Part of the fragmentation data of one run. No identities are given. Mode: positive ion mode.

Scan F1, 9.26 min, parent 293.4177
mzs = [275.1425,137.0591,165.0780,109.0913,257.1257,239.1534,163.1041,229.1736,215.1443,177.0681]
intensities = [1.00,0.92,0.51,0.28,0.19,0.14,0.11,0.10,0.10,0.10]

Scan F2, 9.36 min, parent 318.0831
mzs = [300.2353,282.2408,265.1788,271.3059,301.1888,252.2752,283.2596,225.1780,298.9549,270.1981]
intensities = [1.00,0.63,0.24,0.21,0.18,0.17,0.14,0.14,0.13,0.10]

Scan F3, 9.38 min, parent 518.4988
mzs = [500.2768,501.2400,184.0529,502.2529]
intensities = [1.00,0.34,0.29,0.04]

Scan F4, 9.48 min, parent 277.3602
mzs = [241.1547,259.1160,149.1205,135.1316,217.1572,207.1109,121.1453,231.1703,221.1352,171.1236]
intensities = [1.00,0.91,0.68,0.58,0.54,0.38,0.35,0.34,0.27,0.26]

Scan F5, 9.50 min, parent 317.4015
mzs = [106.0827,300.2074,298.2900,299.1785,282.2114,279.2568,297.1743,270.1599,280.2536,298.8835]
intensities = [1.00,0.82,0.69,0.59,0.36,0.32,0.22,0.12,0.12,0.10]

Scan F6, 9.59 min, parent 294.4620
mzs = [275.1391,276.1648,257.1717,239.0940,247.1941,277.1505,258.1769,157.1003,159.1052,173.1069]
intensities = [1.00,0.22,0.15,0.08,0.05,0.05,0.04,0.04,0.03,0.03]

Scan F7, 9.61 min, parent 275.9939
mzs = [257.1490,239.1215,159.1309,173.1212,147.0981,119.0816,229.1438,145.1092,215.0896,161.0777]
intensities = [1.00,0.97,0.73,0.48,0.38,0.32,0.31,0.30,0.29,0.29]

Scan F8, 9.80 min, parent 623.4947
mzs = [423.1510,551.1670,569.1216,495.2350,477.2083,369.1238,424.1800,552.1248,441.1270,496.2763]
intensities = [1.00,0.72,0.56,0.51,0.44,0.36,0.18,0.17,0.12,0.12]

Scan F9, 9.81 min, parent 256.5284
mzs = [237.1402,237.2993,123.0846,212.9602,183.0604,172.0842,197.2101,161.1996,238.0747,239.0566]
intensities = [1.00,0.56,0.54,0.38,0.38,0.38,0.36,0.32,0.28,0.28]

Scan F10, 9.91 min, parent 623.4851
mzs = [569.1742,423.1768,551.1814,495.1694,369.1274,606.3378,477.1843,424.2127,552.1763,605.1411]
intensities = [1.00,0.85,0.85,0.71,0.56,0.54,0.53,0.43,0.30,0.28]

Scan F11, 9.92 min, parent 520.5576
mzs = [502.2897,503.2954,184.0514,504.3032]
intensities = [1.00,0.35,0.31,0.04]

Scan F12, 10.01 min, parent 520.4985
mzs = [502.2696,184.0391,503.3121,501.1112,504.3135,185.0471,235.1932,485.1132]
intensities = [1.00,0.53,0.33,0.27,0.06,0.05,0.04,0.03]

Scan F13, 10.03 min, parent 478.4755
mzs = [337.2481,460.1893,461.1951,338.2349,459.1696,441.1785,447.0982,418.1822,442.0097,405.1506]
intensities = [1.00,0.52,0.21,0.17,0.13,0.07,0.07,0.07,0.05,0.05]

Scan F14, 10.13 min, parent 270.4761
mzs = [251.0439,242.1491,233.1017,157.0217,254.3089,209.8030,199.2091,212.9905,127.1470,170.8968]
intensities = [1.00,0.58,0.47,0.32,0.30,0.29,0.28,0.24,0.23,0.23]

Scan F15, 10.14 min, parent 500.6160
mzs = [482.3328,483.3611,171.1139,484.3362,154.0359,481.3160,153.0579,244.0732,312.3005,172.0750]
intensities = [1.00,0.58,0.32,0.26,0.23,0.07,0.06,0.05,0.05,0.05]

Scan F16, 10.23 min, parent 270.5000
mzs = [251.1901,199.1466,249.0626,215.2094,250.0843,181.0219,209.0532,253.1396,252.2719,127.0109]
intensities = [1.00,0.49,0.48,0.44,0.43,0.38,0.33,0.31,0.31,0.28]

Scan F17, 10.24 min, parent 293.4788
mzs = [275.1626,137.0300,165.1155,109.0971,257.1450,276.2680,239.1382,215.1520,191.0486,229.1084]
intensities = [1.00,0.97,0.75,0.29,0.21,0.14,0.12,0.11,0.10,0.09]

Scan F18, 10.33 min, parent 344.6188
mzs = [120.0667,300.3092,102.1048,326.2307,309.1156,240.1113,280.2773,298.3172,287.1158,313.1443]
intensities = [1.00,0.70,0.45,0.15,0.10,0.10,0.09,0.09,0.08,0.07]

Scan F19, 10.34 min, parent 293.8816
mzs = [275.1587,137.0251,165.1103,276.1854,277.1419,257.1808,229.0958,239.0770,109.0461,163.1465]
intensities = [1.00,0.47,0.31,0.22,0.18,0.18,0.16,0.14,0.11,0.10]

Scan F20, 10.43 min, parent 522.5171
mzs = [184.0069,504.2884,505.3100,185.0153]
intensities = [1.00,0.82,0.24,0.05]

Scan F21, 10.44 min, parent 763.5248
mzs = [719.3229,744.3428,743.3652,745.3920,691.2379,746.2353,725.3589,726.3547,727.4240,720.2445]
intensities = [1.00,0.49,0.47,0.38,0.35,0.30,0.24,0.22,0.19,0.19]

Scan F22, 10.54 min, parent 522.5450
mzs = [504.3116,184.0442,505.3152,506.3302,503.2281,514.1107]
intensities = [1.00,0.74,0.28,0.08,0.06,0.03]

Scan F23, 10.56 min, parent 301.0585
mzs = [244.9801,283.1576,281.2093,282.1870,111.0339,273.9907,243.0849,245.9909,213.2094,283.3221]
intensities = [1.00,0.47,0.19,0.16,0.13,0.13,0.13,0.10,0.09,0.09]

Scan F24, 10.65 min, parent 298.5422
mzs = [278.2043,280.0858,168.9591,182.9904,279.1151,281.0837,137.0843,242.0844,155.1159,194.2094]
intensities = [1.00,0.80,0.69,0.65,0.52,0.50,0.47,0.44,0.39,0.34]

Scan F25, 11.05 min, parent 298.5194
mzs = [268.2707,270.1783,278.8657,281.1782,184.1707,279.1503,181.1468,169.1472,121.0194,112.0526]
intensities = [1.00,0.47,0.47,0.43,0.21,0.20,0.16,0.13,0.10,0.05]

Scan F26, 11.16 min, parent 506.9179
mzs = [349.0776,381.1471,299.1006,489.0772,350.0692,421.1746,413.2076,300.1922,375.2900,382.1483]
intensities = [1.00,0.52,0.49,0.27,0.21,0.21,0.15,0.14,0.14,0.13]

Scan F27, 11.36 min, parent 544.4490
mzs = [377.3049,378.2726,393.3256,411.2365,175.0881,394.2900,526.3654,375.2236,267.0759,527.1608]
intensities = [1.00,0.26,0.24,0.18,0.18,0.09,0.07,0.07,0.07,0.05]

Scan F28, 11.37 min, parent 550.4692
mzs = [236.0426,294.0298,237.0542,238.0788,533.2477,448.3791,334.3525,504.3034,270.9731,207.9907]
intensities = [1.00,0.13,0.11,0.10,0.07,0.06,0.06,0.05,0.05,0.03]

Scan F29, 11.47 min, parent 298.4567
mzs = [278.2068,279.1068,280.0217,243.1245,233.0460,195.0219,156.0843,274.1155,269.2265,251.0498]
intensities = [1.00,0.82,0.37,0.33,0.32,0.32,0.30,0.29,0.25,0.22]

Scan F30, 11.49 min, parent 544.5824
mzs = [377.3069,233.0242,378.2995,235.0200,393.2822,527.2169,411.3203,175.1674,251.0344,525.3865]
intensities = [1.00,0.60,0.55,0.39,0.34,0.32,0.31,0.23,0.21,0.20]

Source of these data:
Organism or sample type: Fungi
Acquired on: amaZon X
Preparation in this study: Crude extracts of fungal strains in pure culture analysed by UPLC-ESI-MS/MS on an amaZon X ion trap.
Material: crude extract of pure fungal culture
Setting: root endosphere isolate
Method: UPLC-ESI-MS/MS, amaZon X
Title: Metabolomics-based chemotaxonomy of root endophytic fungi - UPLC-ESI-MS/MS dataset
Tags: Endophytes, Fungi
